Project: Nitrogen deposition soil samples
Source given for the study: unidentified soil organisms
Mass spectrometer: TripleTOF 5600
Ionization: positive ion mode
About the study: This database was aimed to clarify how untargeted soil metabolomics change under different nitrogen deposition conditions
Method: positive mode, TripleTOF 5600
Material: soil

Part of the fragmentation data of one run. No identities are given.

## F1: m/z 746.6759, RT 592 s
mz | 355.2982 | 367.2903 | 384.3243 | 401.3525 | 412.3692 | 665.5921 | 666.6277 | 683.6018 | 693.6014 | 693.6452 | 701.5669 | 701.6169 | 702.6149 | 711.5444 | 729.5533 | 729.6407 | 746.6728
relative abundance | 0.03 | 0.03 | 0.33 | 0.27 | 0.02 | 1.00 | 0.03 | 0.29 | 0.04 | 0.03 | 0.03 | 0.62 | 0.03 | 0.02 | 0.03 | 0.03 | 0.09

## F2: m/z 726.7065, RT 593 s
mz | 81.0697 | 89.0606 | 95.0889 | 100.1126 | 189.1581 | 312.3284 | 364.3358 | 364.3737 | 381.3857 | 383.3936 | 415.3627 | 546.4866 | 645.5989 | 645.6276 | 645.6558 | 647.6678 | 663.6151 | 663.6478 | 665.4866 | 673.6057 | 681.6213 | 681.6518 | 681.6854 | 690.4980 | 690.5743 | 691.5358 | 708.5372 | 708.6170 | 709.5095
relative abundance | 0.03 | 0.03 | 0.03 | 0.04 | 0.02 | 0.14 | 0.05 | 0.10 | 0.57 | 0.10 | 0.13 | 0.06 | 0.28 | 1.00 | 0.37 | 0.18 | 0.29 | 0.42 | 0.09 | 0.07 | 0.58 | 0.84 | 0.03 | 0.09 | 0.19 | 0.14 | 0.30 | 0.08 | 0.07

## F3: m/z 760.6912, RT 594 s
mz | 355.3008 | 384.3276 | 401.3523 | 665.5953 | 666.5963 | 683.6045 | 701.6150 | 707.6052 | 725.6292
relative abundance | 0.03 | 0.26 | 0.30 | 1.00 | 0.04 | 0.17 | 0.46 | 0.02 | 0.02

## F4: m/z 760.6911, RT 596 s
mz | 355.2911 | 367.2981 | 381.3512 | 384.3254 | 401.3553 | 562.4838 | 665.5981 | 683.6048 | 701.6201 | 707.5419 | 725.6235 | 760.6847
relative abundance | 0.03 | 0.04 | 0.04 | 0.40 | 0.34 | 0.03 | 1.00 | 0.20 | 0.44 | 0.07 | 0.02 | 0.08

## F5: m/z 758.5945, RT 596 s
mz | 165.0911 | 199.1145 | 255.2039 | 277.1784 | 355.0720 | 384.3326 | 401.3615 | 411.3767 | 578.5049 | 617.5280 | 663.5769 | 665.5887 | 687.5095 | 687.5405 | 695.6481 | 705.5322 | 705.5759 | 706.5236 | 722.5962 | 723.5533 | 740.5129 | 740.5604 | 758.6046
relative abundance | 0.13 | 0.07 | 0.04 | 0.09 | 0.05 | 0.05 | 0.03 | 0.05 | 0.04 | 0.13 | 0.04 | 0.06 | 0.07 | 0.15 | 0.07 | 0.95 | 0.09 | 0.06 | 0.03 | 1.00 | 0.06 | 0.07 | 0.42

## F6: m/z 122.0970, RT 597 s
mz | 41.0427 | 51.0259 | 53.0402 | 55.0563 | 65.0402 | 66.0483 | 67.0575 | 77.0397 | 78.0363 | 79.0560 | 80.0499 | 81.0716 | 91.0555 | 92.0495 | 93.0574 | 94.0670 | 103.0571 | 104.0495 | 105.0550 | 105.0687 | 106.0662 | 107.0734 | 120.0819 | 122.0969
relative abundance | 0.04 | 0.03 | 0.07 | 0.01 | 0.05 | 0.03 | 0.02 | 0.34 | 0.04 | 0.31 | 0.03 | 0.03 | 0.02 | 0.04 | 0.02 | 0.02 | 0.01 | 0.01 | 0.01 | 0.01 | 0.33 | 0.14 | 0.09 | 1.00

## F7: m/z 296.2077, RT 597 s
mz | 41.0427 | 45.0361 | 55.0582 | 57.0678 | 57.0749 | 73.0299 | 83.0878 | 87.0440 | 89.0615 | 101.0983 | 133.0806 | 145.1197 | 149.0278 | 177.1119 | 189.1506 | 195.1208 | 251.1794
relative abundance | 0.10 | 0.44 | 0.07 | 0.03 | 0.18 | 0.98 | 0.02 | 0.06 | 1.00 | 0.20 | 0.36 | 0.08 | 0.20 | 0.06 | 0.09 | 0.25 | 0.47

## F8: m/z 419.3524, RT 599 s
mz | 46.0686 | 71.0878 | 85.1040 | 99.0459 | 111.0459 | 121.0331 | 125.0595 | 129.0508 | 141.0547 | 149.0266 | 153.0554 | 201.1147 | 276.2276 | 360.3264 | 419.3523
relative abundance | 0.03 | 0.04 | 0.04 | 0.04 | 0.02 | 0.02 | 0.06 | 0.04 | 0.06 | 0.23 | 1.00 | 0.03 | 0.03 | 0.04 | 0.68

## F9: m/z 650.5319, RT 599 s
mz | 95.0884 | 105.0693 | 109.0991 | 131.0877 | 135.1129 | 137.1304 | 175.1503 | 215.1739 | 217.1966 | 245.2187 | 259.1884 | 259.2094 | 269.2277 | 309.2300 | 311.2599 | 313.2856 | 329.2694 | 337.2785 | 339.2824 | 361.2735 | 427.3626 | 477.3355 | 597.4741 | 597.5613 | 615.4858 | 615.5195 | 615.5681 | 626.4265 | 632.5572 | 650.5264
relative abundance | 0.10 | 0.06 | 0.05 | 0.07 | 0.05 | 0.05 | 0.02 | 0.09 | 0.05 | 0.07 | 0.10 | 0.07 | 0.34 | 0.05 | 1.00 | 0.08 | 0.08 | 0.20 | 0.11 | 0.29 | 0.24 | 0.10 | 0.41 | 0.04 | 0.59 | 0.36 | 0.08 | 0.08 | 0.08 | 0.55

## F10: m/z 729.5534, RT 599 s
mz | 135.1210 | 145.1088 | 252.2039 | 333.2089 | 355.2987 | 384.3273 | 401.3487 | 401.3572 | 412.3598 | 429.3747 | 429.3972 | 429.4207 | 616.4286 | 616.4614 | 666.6055 | 666.6438 | 684.6037 | 693.5652 | 693.6002 | 693.6253 | 693.6481 | 693.6683 | 693.6797 | 694.5251 | 694.6256 | 707.6119 | 707.6538 | 711.5461 | 711.6049 | 711.6346
relative abundance | 0.14 | 0.03 | 0.07 | 0.10 | 0.27 | 0.44 | 0.05 | 0.14 | 0.33 | 0.11 | 0.06 | 0.11 | 0.10 | 0.44 | 0.07 | 0.04 | 0.11 | 0.11 | 0.38 | 0.72 | 0.36 | 0.05 | 0.07 | 0.11 | 0.11 | 1.00 | 0.04 | 0.04 | 0.33 | 0.09

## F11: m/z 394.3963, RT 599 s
mz | 57.0732 | 69.0697 | 70.0784 | 81.0695 | 83.0820 | 117.0694 | 131.0796 | 131.1637 | 145.1019 | 170.1100 | 173.0932 | 174.0995 | 184.1169 | 200.1163 | 216.1441 | 227.1702 | 228.1334 | 236.1581 | 253.1514 | 253.1660 | 254.1596 | 267.1714 | 268.1827 | 268.2009 | 269.1812 | 270.2020 | 394.3927
relative abundance | 0.05 | 0.16 | 0.05 | 0.07 | 0.07 | 0.05 | 0.03 | 0.03 | 0.04 | 0.06 | 0.18 | 0.12 | 0.06 | 0.10 | 0.11 | 0.07 | 0.07 | 0.02 | 0.02 | 0.05 | 0.26 | 0.05 | 0.53 | 0.07 | 1.00 | 0.10 | 0.40

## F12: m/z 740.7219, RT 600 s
mz | 95.0915 | 215.1808 | 307.2215 | 311.2607 | 364.3676 | 368.3804 | 375.2975 | 381.3838 | 395.3626 | 401.3559 | 561.4589 | 645.6225 | 663.6410 | 681.6438 | 687.5821 | 704.5671 | 704.6008 | 705.5591 | 705.6116 | 723.5230
relative abundance | 0.02 | 0.02 | 0.03 | 0.09 | 0.05 | 0.03 | 0.03 | 0.17 | 0.02 | 0.02 | 0.05 | 1.00 | 0.36 | 0.66 | 0.05 | 0.03 | 0.03 | 0.04 | 0.04 | 0.08
